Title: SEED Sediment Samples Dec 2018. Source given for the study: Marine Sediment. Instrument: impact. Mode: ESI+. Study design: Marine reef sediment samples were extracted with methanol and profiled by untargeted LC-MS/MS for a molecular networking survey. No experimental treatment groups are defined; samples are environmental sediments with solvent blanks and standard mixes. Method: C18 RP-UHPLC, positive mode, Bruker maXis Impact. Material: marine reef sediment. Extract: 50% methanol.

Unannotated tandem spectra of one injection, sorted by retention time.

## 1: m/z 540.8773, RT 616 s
200.9481; I=1.00,
256.2588; I=0.16,
311.2891; I=0.13,
158.9626; I=0.08,
284.2920; I=0.06,
336.9226; I=0.05,
282.2769; I=0.04,
226.9429; I=0.04,
283.2597; I=0.04,
90.9753; I=0.04,
312.2919; I=0.03,
538.3385; I=0.02,
208.8875; I=0.02,
201.9518; I=0.02

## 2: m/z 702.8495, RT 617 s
226.9467; I=1.00,
158.9604; I=0.23,
362.9186; I=0.12,
699.9547; I=0.09,
700.4527; I=0.09,
200.9466; I=0.07,
699.4457; I=0.06,
430.9026; I=0.05,
700.9544; I=0.05,
228.9541; I=0.04,
294.9334; I=0.04,
90.9739; I=0.03,
227.9502; I=0.03,
216.9166; I=0.03

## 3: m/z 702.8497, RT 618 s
226.9469; I=1.00,
699.9520; I=0.36,
699.4538; I=0.28,
158.9607; I=0.27,
700.4534; I=0.26,
362.9197; I=0.14,
700.9612; I=0.11,
200.9482; I=0.08,
90.9753; I=0.07,
294.9330; I=0.06,
227.9516; I=0.04,
216.9193; I=0.04,
430.9085; I=0.03,
363.9211; I=0.02

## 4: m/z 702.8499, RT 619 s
226.9470; I=1.00,
699.9550; I=0.61,
699.4526; I=0.56,
700.4532; I=0.33,
158.9602; I=0.25,
362.9206; I=0.12,
700.9567; I=0.11,
200.9485; I=0.06,
90.9755; I=0.05,
216.9193; I=0.04,
294.9366; I=0.04,
430.9063; I=0.04,
228.9481; I=0.04,
227.9486; I=0.03

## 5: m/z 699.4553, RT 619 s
699.4518; I=1.00,
226.9467; I=0.96,
158.9612; I=0.26,
200.9477; I=0.11,
362.9192; I=0.10,
90.9753; I=0.06,
696.4440; I=0.05,
216.9159; I=0.04,
430.9103; I=0.03,
695.9506; I=0.03,
294.9320; I=0.02,
378.9159; I=0.02,
504.8489; I=0.02

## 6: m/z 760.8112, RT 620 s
226.9474; I=1.00,
216.9185; I=0.32,
158.9608; I=0.23,
352.8925; I=0.23,
218.9151; I=0.17,
757.5239; I=0.16,
420.8768; I=0.16,
422.8733; I=0.10,
90.9744; I=0.08,
362.9215; I=0.08,
758.5201; I=0.07,
758.4918; I=0.06,
294.9367; I=0.05,
757.0286; I=0.05

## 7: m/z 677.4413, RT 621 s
200.9486; I=1.00,
677.4398; I=0.52,
336.9191; I=0.23,
226.9475; I=0.18,
216.9180; I=0.16,
675.4246; I=0.08,
158.9601; I=0.08,
675.7484; I=0.07,
404.9115; I=0.06,
218.9146; I=0.05,
674.4466; I=0.04,
201.9502; I=0.04,
352.8954; I=0.03,
673.9476; I=0.03

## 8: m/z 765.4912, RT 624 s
765.4927; I=1.00,
226.9474; I=0.23,
625.3755; I=0.18,
625.8777; I=0.10,
626.3782; I=0.05,
158.9609; I=0.04,
218.9178; I=0.04,
362.9190; I=0.03,
216.9209; I=0.03,
200.9467; I=0.02,
626.8850; I=0.01,
734.9703; I=0.01,
430.9070; I=0.01,
354.8888; I=0.01

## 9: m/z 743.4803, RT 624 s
743.4797; I=1.00,
603.3632; I=0.16,
200.9488; I=0.14,
603.8629; I=0.13,
604.3656; I=0.07,
336.9222; I=0.06,
226.9476; I=0.04,
404.9077; I=0.02,
158.9617; I=0.02,
216.9192; I=0.02,
604.8602; I=0.01,
90.9751; I=0.01,
218.9175; I=0.01,
472.8970; I=0.01

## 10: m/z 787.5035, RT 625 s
787.5068; I=1.00,
785.5356; I=0.53,
226.9473; I=0.31,
647.3843; I=0.19,
721.4686; I=0.18,
200.9504; I=0.14,
756.4810; I=0.14,
378.9073; I=0.13,
158.9595; I=0.12,
647.8900; I=0.12,
216.9195; I=0.11,
756.9866; I=0.11,
785.1694; I=0.11,
721.9731; I=0.10

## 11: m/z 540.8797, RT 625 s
200.9482; I=1.00,
256.2600; I=0.15,
311.2892; I=0.12,
158.9632; I=0.07,
226.9493; I=0.07,
90.9752; I=0.05,
283.2610; I=0.04,
216.9188; I=0.04,
285.2972; I=0.04,
201.9500; I=0.04,
336.9201; I=0.04,
64.9739; I=0.03,
336.9845; I=0.03,
284.2840; I=0.03

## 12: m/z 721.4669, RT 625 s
721.4664; I=1.00,
581.3503; I=0.22,
581.8512; I=0.16,
582.3524; I=0.04,
216.9174; I=0.04,
226.9491; I=0.03,
90.9759; I=0.02,
158.9609; I=0.02,
200.9493; I=0.02,
582.8552; I=0.02,
685.4250; I=0.01,
174.9517; I=0.01,
310.9210; I=0.01,
336.9250; I=0.01

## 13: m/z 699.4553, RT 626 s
699.4542; I=1.00,
559.3369; I=0.23,
226.9483; I=0.17,
559.8387; I=0.12,
560.3393; I=0.05,
158.9606; I=0.04,
362.9190; I=0.02,
560.8421; I=0.02,
200.9486; I=0.02,
90.9751; I=0.01,
294.9352; I=0.01,
697.4591; I=0.01,
696.4398; I=0.01,
227.9517; I=0.01

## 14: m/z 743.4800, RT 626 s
743.4796; I=1.00,
200.9487; I=0.76,
336.9214; I=0.26,
226.9488; I=0.23,
603.3690; I=0.18,
603.8658; I=0.13,
216.9201; I=0.12,
677.4473; I=0.11,
404.9084; I=0.10,
158.9623; I=0.10,
712.9686; I=0.09,
712.4650; I=0.07,
604.3681; I=0.07,
677.9418; I=0.06

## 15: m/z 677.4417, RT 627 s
677.4417; I=1.00,
537.3241; I=0.21,
200.9492; I=0.14,
537.8252; I=0.13,
538.3268; I=0.05,
336.9229; I=0.04,
226.9486; I=0.03,
216.9202; I=0.02,
158.9640; I=0.02,
538.8229; I=0.01,
218.9149; I=0.01,
307.2604; I=0.01,
404.9109; I=0.01

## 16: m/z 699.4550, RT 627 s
699.4548; I=1.00,
226.9482; I=0.44,
559.3375; I=0.24,
559.8407; I=0.13,
158.9622; I=0.09,
362.9228; I=0.07,
200.9501; I=0.05,
294.9321; I=0.05,
560.3376; I=0.04,
216.9186; I=0.04,
430.9095; I=0.03,
696.6870; I=0.03,
90.9751; I=0.03,
697.1201; I=0.02

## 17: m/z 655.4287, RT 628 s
655.4289; I=1.00,
515.3120; I=0.30,
515.8155; I=0.14,
226.9485; I=0.05,
158.9612; I=0.04,
216.9189; I=0.04,
516.3155; I=0.03,
200.9506; I=0.02,
516.8162; I=0.01,
90.9754; I=0.01,
218.9171; I=0.01,
252.8715; I=0.01,
192.9201; I=0.01

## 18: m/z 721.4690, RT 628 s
721.4664; I=1.00,
226.9481; I=0.29,
690.4514; I=0.22,
581.3549; I=0.20,
216.9199; I=0.15,
200.9495; I=0.14,
581.8529; I=0.13,
310.9203; I=0.11,
690.9482; I=0.10,
158.9603; I=0.10,
718.9473; I=0.10,
582.3574; I=0.07,
378.9110; I=0.07,
90.9748; I=0.06

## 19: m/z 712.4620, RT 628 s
712.4627; I=1.00,
200.9492; I=0.14,
226.9469; I=0.13,
677.4393; I=0.11,
216.9188; I=0.08,
158.9604; I=0.08,
709.4714; I=0.07,
677.9453; I=0.05,
90.9761; I=0.05,
709.1567; I=0.05,
710.4689; I=0.04,
678.4424; I=0.04,
709.9624; I=0.04,
336.9189; I=0.03

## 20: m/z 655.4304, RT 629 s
655.4286; I=1.00,
226.9488; I=0.20,
515.3111; I=0.19,
216.9186; I=0.15,
515.8138; I=0.12,
158.9611; I=0.10,
200.9494; I=0.08,
90.9752; I=0.05,
652.4000; I=0.04,
218.9207; I=0.03,
252.8780; I=0.03,
243.9381; I=0.03,
190.9210; I=0.03,
516.8209; I=0.02

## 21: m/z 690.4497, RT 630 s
690.4503; I=1.00,
226.9473; I=0.42,
216.9196; I=0.23,
158.9614; I=0.09,
352.8908; I=0.08,
218.9190; I=0.05,
90.9750; I=0.04,
420.8778; I=0.04,
200.9493; I=0.04,
362.9181; I=0.03,
687.4439; I=0.03,
674.6761; I=0.03,
687.9556; I=0.02,
655.4281; I=0.02

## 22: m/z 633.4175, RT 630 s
226.9484; I=1.00,
158.9612; I=0.49,
633.4149; I=0.36,
90.9757; I=0.11,
362.9232; I=0.09,
200.9487; I=0.08,
227.9505; I=0.06,
216.9166; I=0.05,
294.9300; I=0.05,
493.8004; I=0.04,
630.5593; I=0.04,
493.2985; I=0.04,
631.5242; I=0.04,
311.2883; I=0.03

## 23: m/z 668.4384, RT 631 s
668.4374; I=1.00,
226.9476; I=0.23,
200.9486; I=0.16,
158.9619; I=0.10,
311.2910; I=0.04,
665.4256; I=0.03,
362.9194; I=0.02,
190.9185; I=0.02,
336.9155; I=0.02,
326.8935; I=0.02,
90.9757; I=0.02,
666.7684; I=0.02,
258.9064; I=0.02,
216.9184; I=0.02

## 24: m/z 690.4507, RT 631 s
690.4518; I=1.00,
226.9476; I=0.79,
216.9193; I=0.43,
158.9627; I=0.20,
352.8925; I=0.14,
218.9171; I=0.11,
420.8801; I=0.08,
200.9486; I=0.08,
90.9744; I=0.06,
362.9155; I=0.04,
294.9348; I=0.04,
687.4282; I=0.03,
336.9196; I=0.03,
284.9079; I=0.02

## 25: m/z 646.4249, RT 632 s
646.4257; I=1.00,
226.9471; I=0.05,
216.9188; I=0.04,
200.9495; I=0.04,
158.9628; I=0.03,
90.9753; I=0.02,
336.9242; I=0.01,
242.9385; I=0.01,
643.5118; I=0.01,
218.9183; I=0.01,
243.9346; I=0.01,
248.8786; I=0.01,
643.9178; I=0.01,
250.8773; I=0.01

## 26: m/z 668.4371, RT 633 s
668.4374; I=1.00,
226.9483; I=0.29,
200.9497; I=0.22,
158.9623; I=0.13,
216.9198; I=0.05,
326.8929; I=0.04,
90.9756; I=0.04,
311.2899; I=0.04,
336.9204; I=0.04,
665.4421; I=0.02,
652.4079; I=0.02,
648.4142; I=0.02,
190.9216; I=0.01,
312.2997; I=0.01

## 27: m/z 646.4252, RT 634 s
646.4257; I=1.00,
216.9213; I=0.08,
158.9596; I=0.05,
200.9485; I=0.05,
218.9154; I=0.03,
226.9475; I=0.03,
336.9250; I=0.02,
174.9487; I=0.02,
250.8742; I=0.02,
643.4054; I=0.02,
643.5108; I=0.02

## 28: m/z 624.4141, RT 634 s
622.0208; I=1.00,
226.9484; I=0.21,
624.4122; I=0.18,
216.9186; I=0.12,
539.9980; I=0.10,
158.9621; I=0.09,
558.0104; I=0.04,
90.9759; I=0.03,
477.9864; I=0.03,
393.9662; I=0.03,
218.9169; I=0.03,
475.9916; I=0.02,
200.9494; I=0.02

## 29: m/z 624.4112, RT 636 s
622.0217; I=1.00,
226.9483; I=0.24,
216.9191; I=0.17,
624.4142; I=0.15,
540.0018; I=0.10,
158.9609; I=0.10,
477.9847; I=0.04,
558.0085; I=0.04,
90.9751; I=0.04,
218.9181; I=0.04,
415.9655; I=0.03,
393.9678; I=0.03,
200.9496; I=0.03,
352.8904; I=0.02

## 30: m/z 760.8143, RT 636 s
226.9486; I=1.00,
216.9203; I=0.45,
352.8930; I=0.20,
479.3294; I=0.19,
158.9629; I=0.17,
218.9181; I=0.16,
420.8829; I=0.14,
90.9748; I=0.13,
362.9216; I=0.10,
200.9494; I=0.10,
422.8748; I=0.07,
430.9066; I=0.06,
227.9533; I=0.06,
284.9061; I=0.06

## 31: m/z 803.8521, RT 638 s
226.9490; I=1.00,
803.8494; I=0.83,
200.9505; I=0.31,
158.9621; I=0.22,
216.9215; I=0.17,
336.9256; I=0.12,
362.9233; I=0.12,
326.8943; I=0.10,
801.5594; I=0.09,
90.9752; I=0.08,
394.8859; I=0.07,
704.4333; I=0.06,
430.9154; I=0.06,
404.9146; I=0.05

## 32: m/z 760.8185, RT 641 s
226.9486; I=1.00,
216.9208; I=0.35,
158.9626; I=0.21,
352.8930; I=0.16,
420.8795; I=0.15,
218.9196; I=0.14,
362.9205; I=0.09,
200.9497; I=0.08,
90.9762; I=0.07,
354.8929; I=0.06,
422.8747; I=0.06,
430.9142; I=0.05,
757.5269; I=0.05,
294.9357; I=0.04

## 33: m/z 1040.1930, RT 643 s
1040.1897; I=1.00,
226.9499; I=0.73,
362.9243; I=0.35,
430.9087; I=0.28,
158.9624; I=0.20,
498.8929; I=0.10,
336.9279; I=0.09,
566.8904; I=0.08,
216.9195; I=0.08,
294.9359; I=0.07,
200.9505; I=0.06,
431.9133; I=0.05,
634.8755; I=0.05,
394.8805; I=0.05

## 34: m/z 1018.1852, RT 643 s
1018.1800; I=1.00,
226.9491; I=0.53,
200.9496; I=0.12,
472.8954; I=0.12,
352.8936; I=0.09,
158.9649; I=0.09,
540.8784; I=0.09,
216.9205; I=0.08,
336.9257; I=0.08,
420.8753; I=0.08,
404.9052; I=0.07,
362.9229; I=0.07,
430.9096; I=0.06,
869.0593; I=0.05

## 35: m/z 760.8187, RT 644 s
226.9494; I=1.00,
216.9198; I=0.44,
757.5001; I=0.33,
758.0023; I=0.29,
758.5049; I=0.26,
352.8950; I=0.23,
158.9614; I=0.20,
420.8820; I=0.14,
218.9181; I=0.13,
759.0005; I=0.09,
294.9377; I=0.08,
354.8928; I=0.08,
200.9509; I=0.07,
430.9111; I=0.06

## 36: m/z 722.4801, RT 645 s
722.4764; I=1.00,
226.9486; I=0.81,
216.9198; I=0.38,
158.9621; I=0.30,
685.4287; I=0.27,
200.9494; I=0.21,
218.9182; I=0.14,
720.1238; I=0.13,
720.4482; I=0.11,
352.8947; I=0.09,
686.4313; I=0.09,
174.9505; I=0.07,
420.8849; I=0.07,
700.7855; I=0.06

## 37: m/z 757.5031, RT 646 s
226.9495; I=1.00,
216.9216; I=0.51,
757.4993; I=0.47,
158.9619; I=0.25,
352.8937; I=0.24,
218.9180; I=0.15,
420.8820; I=0.13,
362.9193; I=0.09,
430.9119; I=0.06,
294.9378; I=0.06,
200.9487; I=0.06,
284.9054; I=0.05,
354.8871; I=0.05,
422.8775; I=0.04

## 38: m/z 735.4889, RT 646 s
735.4866; I=1.00,
226.9489; I=0.51,
158.9627; I=0.18,
200.9511; I=0.15,
90.9753; I=0.10,
700.4699; I=0.09,
700.9617; I=0.09,
216.9213; I=0.08,
362.9244; I=0.08,
294.9385; I=0.05,
701.4695; I=0.05,
218.9169; I=0.04,
701.9662; I=0.04,
206.8917; I=0.04

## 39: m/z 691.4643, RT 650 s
691.4656; I=1.00,
226.9499; I=0.51,
216.9216; I=0.32,
158.9622; I=0.17,
352.8958; I=0.08,
218.9185; I=0.07,
200.9514; I=0.05,
90.9752; I=0.04,
656.4454; I=0.04,
294.9349; I=0.03,
420.8816; I=0.03,
656.9449; I=0.03,
687.9675; I=0.02,
688.4665; I=0.02

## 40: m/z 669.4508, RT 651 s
669.4512; I=1.00,
226.9492; I=0.15,
200.9503; I=0.09,
158.9634; I=0.07,
311.2951; I=0.05,
216.9212; I=0.04,
666.4489; I=0.03,
90.9747; I=0.03,
665.9550; I=0.02,
667.4053; I=0.02,
312.2944; I=0.01,
336.9252; I=0.01,
227.9534; I=0.01,
362.9239; I=0.01

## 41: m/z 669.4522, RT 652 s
669.4521; I=1.00,
226.9503; I=0.21,
158.9641; I=0.11,
200.9506; I=0.10,
311.2928; I=0.09,
665.9505; I=0.09,
666.4510; I=0.04,
90.9754; I=0.04,
326.8990; I=0.03,
667.4054; I=0.02,
312.3001; I=0.02,
216.9221; I=0.02,
336.9259; I=0.02,
537.8349; I=0.02

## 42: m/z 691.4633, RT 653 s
226.9498; I=1.00,
691.4638; I=0.83,
216.9214; I=0.57,
158.9638; I=0.34,
687.9655; I=0.17,
218.9180; I=0.16,
352.8947; I=0.16,
688.4677; I=0.12,
90.9756; I=0.11,
362.9263; I=0.07,
200.9508; I=0.07,
80.9479; I=0.06,
354.8905; I=0.05,
559.8459; I=0.05

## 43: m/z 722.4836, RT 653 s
722.4841; I=1.00,
226.9500; I=0.56,
158.9633; I=0.28,
685.4312; I=0.25,
581.3542; I=0.18,
216.9226; I=0.17,
720.4697; I=0.14,
581.8622; I=0.13,
200.9504; I=0.11,
720.1318; I=0.09,
90.9753; I=0.08,
692.4636; I=0.07,
720.8093; I=0.07,
430.9169; I=0.06

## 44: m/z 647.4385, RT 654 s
647.4387; I=1.00,
226.9493; I=0.07,
158.9638; I=0.05,
216.9211; I=0.04,
643.9294; I=0.04,
200.9512; I=0.02,
243.9409; I=0.02,
90.9757; I=0.02,
515.8144; I=0.01,
644.9335; I=0.01,
644.4217; I=0.01,
516.3192; I=0.01,
326.8996; I=0.01,
612.4192; I=0.01

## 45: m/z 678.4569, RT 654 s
200.9510; I=1.00,
678.4573; I=0.58,
226.9505; I=0.24,
216.9234; I=0.19,
336.9275; I=0.19,
537.3291; I=0.18,
676.4506; I=0.15,
676.1135; I=0.14,
158.9637; I=0.11,
676.7858; I=0.10,
537.8314; I=0.08,
647.9442; I=0.07,
90.9761; I=0.06,
404.9157; I=0.06

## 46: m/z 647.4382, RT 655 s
647.4393; I=1.00,
216.9211; I=0.10,
158.9638; I=0.09,
200.9491; I=0.08,
226.9492; I=0.06,
90.9755; I=0.06,
227.9533; I=0.02

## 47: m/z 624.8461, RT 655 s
622.0266; I=1.00,
226.9500; I=0.32,
216.9209; I=0.18,
623.0294; I=0.16,
158.9633; I=0.13,
540.0056; I=0.09,
90.9763; I=0.07,
477.9904; I=0.05,
218.9191; I=0.04,
393.9680; I=0.04,
455.9860; I=0.02,
475.9973; I=0.02

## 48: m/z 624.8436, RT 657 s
622.0267; I=1.00,
226.9504; I=0.26,
216.9215; I=0.19,
623.0300; I=0.17,
540.0045; I=0.11,
158.9629; I=0.10,
218.9184; I=0.06,
90.9770; I=0.04,
477.9882; I=0.04,
352.8925; I=0.03,
200.9511; I=0.02,
558.0159; I=0.02

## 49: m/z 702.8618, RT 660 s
226.9502; I=1.00,
158.9634; I=0.27,
362.9247; I=0.20,
90.9764; I=0.09,
430.9126; I=0.07,
294.9377; I=0.07,
700.4697; I=0.04,
200.9519; I=0.04,
227.9558; I=0.04,
216.9238; I=0.04

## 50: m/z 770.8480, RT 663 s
226.9508; I=1.00,
362.9270; I=0.24,
158.9636; I=0.22,
430.9116; I=0.15,
294.9366; I=0.08,
90.9770; I=0.05,
216.9208; I=0.05,
227.9537; I=0.04,
768.5033; I=0.03,
767.5309; I=0.03,
200.9517; I=0.03,
768.0172; I=0.03,
336.9278; I=0.03,
498.9035; I=0.02

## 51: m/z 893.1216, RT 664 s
226.9509; I=1.00,
893.1163; I=0.41,
352.8958; I=0.38,
216.9220; I=0.30,
420.8827; I=0.29,
362.9268; I=0.29,
158.9640; I=0.28,
430.9140; I=0.22,
90.9766; I=0.11,
336.9277; I=0.11,
556.8548; I=0.10,
488.8691; I=0.10,
218.9182; I=0.09,
421.8855; I=0.07

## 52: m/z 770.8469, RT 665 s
226.9508; I=1.00,
362.9264; I=0.23,
158.9628; I=0.17,
430.9110; I=0.11,
294.9352; I=0.07,
767.5226; I=0.07,
768.0238; I=0.07,
90.9759; I=0.05,
216.9259; I=0.05,
200.9500; I=0.04,
227.9527; I=0.04,
768.5106; I=0.03,
498.8980; I=0.03,
768.1696; I=0.02

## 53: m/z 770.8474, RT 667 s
226.9508; I=1.00,
362.9257; I=0.17,
158.9639; I=0.14,
430.9128; I=0.12,
294.9397; I=0.08,
90.9759; I=0.06,
227.9545; I=0.04,
200.9530; I=0.03,
216.9199; I=0.03

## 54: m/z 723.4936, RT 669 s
685.4340; I=1.00,
226.9513; I=0.43,
686.4365; I=0.33,
723.4927; I=0.24,
216.9213; I=0.21,
158.9627; I=0.13,
720.4783; I=0.11,
90.9755; I=0.10,
352.8935; I=0.08,
218.9169; I=0.06,
687.4516; I=0.06,
200.9483; I=0.05,
720.8151; I=0.04,
227.9583; I=0.04

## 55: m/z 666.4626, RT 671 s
226.9503; I=1.00,
200.9518; I=0.45,
158.9645; I=0.35,
666.4593; I=0.29,
311.2969; I=0.28,
663.4298; I=0.18,
90.9752; I=0.15,
294.9373; I=0.10,
326.8967; I=0.10,
664.4308; I=0.09,
190.9255; I=0.09,
312.2941; I=0.09,
495.2628; I=0.09,
216.9222; I=0.08

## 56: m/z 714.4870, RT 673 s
714.4872; I=1.00,
226.9498; I=0.53,
200.9514; I=0.29,
216.9228; I=0.28,
158.9630; I=0.20,
90.9770; I=0.16,
711.4257; I=0.10,
679.9673; I=0.08,
394.8860; I=0.07,
711.5654; I=0.07,
362.9316; I=0.07,
712.5969; I=0.06,
336.9297; I=0.05,
352.8942; I=0.05

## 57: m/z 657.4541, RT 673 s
657.4529; I=1.00,
226.9505; I=0.29,
158.9632; I=0.23,
216.9233; I=0.20,
90.9768; I=0.15,
200.9531; I=0.13,
218.9185; I=0.12,
352.8882; I=0.05,
82.9457; I=0.04,
294.9358; I=0.04,
655.3384; I=0.03,
654.4435; I=0.03,
362.9237; I=0.03

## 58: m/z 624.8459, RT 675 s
622.0273; I=1.00,
226.9499; I=0.32,
158.9632; I=0.20,
216.9222; I=0.19,
623.0337; I=0.17,
540.0061; I=0.13,
622.9380; I=0.07,
90.9755; I=0.06,
218.9197; I=0.06,
558.0140; I=0.06,
622.4375; I=0.05,
200.9507; I=0.04,
477.9854; I=0.04,
475.9951; I=0.03

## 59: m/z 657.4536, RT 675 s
657.4529; I=1.00,
226.9520; I=0.37,
216.9209; I=0.30,
158.9626; I=0.19,
200.9513; I=0.18,
90.9750; I=0.08,
218.9184; I=0.08,
655.4352; I=0.03,
422.8795; I=0.03

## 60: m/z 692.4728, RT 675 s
226.9507; I=1.00,
216.9221; I=0.45,
692.4742; I=0.37,
158.9641; I=0.33,
352.8967; I=0.19,
218.9194; I=0.17,
362.9270; I=0.11,
90.9767; I=0.10,
200.9519; I=0.09,
420.8817; I=0.06,
354.8945; I=0.05,
690.7874; I=0.05,
294.9384; I=0.05,
227.9544; I=0.05

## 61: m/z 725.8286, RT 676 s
685.4355; I=1.00,
725.8293; I=0.45,
686.4384; I=0.35,
226.9508; I=0.34,
158.9630; I=0.29,
216.9219; I=0.20,
723.4904; I=0.10,
687.4376; I=0.09,
218.9153; I=0.07,
723.9966; I=0.06,
705.4789; I=0.06,
352.8971; I=0.06,
200.9527; I=0.06,
692.4717; I=0.05

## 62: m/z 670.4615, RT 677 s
670.4617; I=1.00,
226.9517; I=0.40,
158.9630; I=0.20,
216.9227; I=0.17,
312.2997; I=0.12,
90.9759; I=0.11,
200.9514; I=0.10,
430.9170; I=0.07,
667.5413; I=0.06,
311.2953; I=0.06,
362.9268; I=0.05,
667.6273; I=0.05,
667.4001; I=0.04,
668.3990; I=0.04

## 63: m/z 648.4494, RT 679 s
648.4506; I=1.00,
226.9511; I=0.25,
158.9638; I=0.12,
646.7686; I=0.10,
200.9559; I=0.09,
216.9230; I=0.08,
336.9257; I=0.05,
90.9766; I=0.05,
613.4258; I=0.04

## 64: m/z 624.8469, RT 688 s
622.0292; I=1.00,
226.9508; I=0.33,
216.9221; I=0.21,
623.0314; I=0.17,
158.9632; I=0.15,
540.0040; I=0.11,
90.9755; I=0.07,
200.9510; I=0.05,
558.0156; I=0.04,
218.9198; I=0.04,
477.9887; I=0.04,
475.9937; I=0.03,
455.9890; I=0.03,
413.9753; I=0.03

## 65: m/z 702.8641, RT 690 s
226.9514; I=1.00,
158.9642; I=0.23,
362.9264; I=0.18,
430.9117; I=0.06,
227.9531; I=0.06,
294.9386; I=0.05,
90.9765; I=0.05

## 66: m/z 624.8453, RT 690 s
622.0281; I=1.00,
226.9505; I=0.37,
216.9221; I=0.25,
623.0321; I=0.18,
158.9633; I=0.17,
540.0063; I=0.15,
90.9764; I=0.08,
218.9202; I=0.07,
558.0194; I=0.05,
352.8973; I=0.04,
200.9525; I=0.04,
477.9860; I=0.03,
455.9819; I=0.03,
393.9704; I=0.03

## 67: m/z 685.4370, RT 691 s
685.4355; I=1.00,
226.9501; I=0.26,
216.9214; I=0.20,
158.9628; I=0.15,
200.9530; I=0.10,
218.9214; I=0.05,
410.8579; I=0.05,
394.8907; I=0.03,
336.9290; I=0.03,
80.9469; I=0.02

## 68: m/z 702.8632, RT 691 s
226.9515; I=1.00,
158.9635; I=0.24,
362.9261; I=0.16,
294.9381; I=0.07,
90.9773; I=0.07,
430.9124; I=0.05,
227.9550; I=0.04,
228.9560; I=0.03

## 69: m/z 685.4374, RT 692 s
685.4367; I=1.00,
226.9516; I=0.26,
216.9214; I=0.22,
158.9634; I=0.15,
200.9516; I=0.10,
218.9198; I=0.09,
206.8938; I=0.07,
90.9779; I=0.04,
342.8739; I=0.04,
352.9046; I=0.04,
336.9305; I=0.03,
420.8788; I=0.03,
362.9235; I=0.03,
683.4324; I=0.03

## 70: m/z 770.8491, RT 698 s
226.9513; I=1.00,
362.9271; I=0.25,
158.9633; I=0.16,
430.9140; I=0.12,
294.9377; I=0.06,
227.9554; I=0.06,
90.9767; I=0.03,
498.9009; I=0.02,
228.9512; I=0.02

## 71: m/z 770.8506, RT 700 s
226.9509; I=1.00,
362.9267; I=0.20,
158.9637; I=0.16,
430.9136; I=0.14,
294.9382; I=0.08,
90.9762; I=0.06,
227.9544; I=0.04,
768.5010; I=0.02

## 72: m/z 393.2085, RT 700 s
393.2091; I=1.00,
90.9770; I=0.13,
158.9630; I=0.08,
391.1917; I=0.05,
226.9507; I=0.05

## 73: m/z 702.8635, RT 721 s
226.9514; I=1.00,
158.9643; I=0.20,
362.9258; I=0.15,
90.9775; I=0.09,
294.9409; I=0.08,
430.9159; I=0.07,
216.9234; I=0.04,
200.9511; I=0.04,
227.9557; I=0.04

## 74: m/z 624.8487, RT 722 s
622.0289; I=1.00,
226.9518; I=0.20,
623.0314; I=0.17,
540.0062; I=0.11,
216.9232; I=0.10,
158.9635; I=0.09,
558.0245; I=0.04,
477.9924; I=0.04,
200.9520; I=0.03,
475.9922; I=0.03,
393.9725; I=0.03,
541.0079; I=0.03,
90.9756; I=0.03,
218.9179; I=0.02

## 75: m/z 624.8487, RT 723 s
622.0283; I=1.00,
623.0328; I=0.13,
226.9512; I=0.11,
540.0047; I=0.09,
216.9238; I=0.08,
158.9635; I=0.07,
200.9509; I=0.04,
218.9184; I=0.04,
558.0204; I=0.04,
477.9856; I=0.04,
90.9761; I=0.03,
393.9725; I=0.02,
475.9984; I=0.02

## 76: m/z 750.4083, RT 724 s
709.3820; I=1.00,
711.3814; I=0.52,
710.3847; I=0.51,
712.3840; I=0.18,
226.9520; I=0.06,
216.9230; I=0.05,
713.3848; I=0.03,
693.3522; I=0.03,
158.9628; I=0.03,
200.9515; I=0.02

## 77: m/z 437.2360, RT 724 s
437.2364; I=1.00,
184.8890; I=0.15,
252.8772; I=0.05,
435.2261; I=0.03,
158.9634; I=0.03,
371.1621; I=0.03
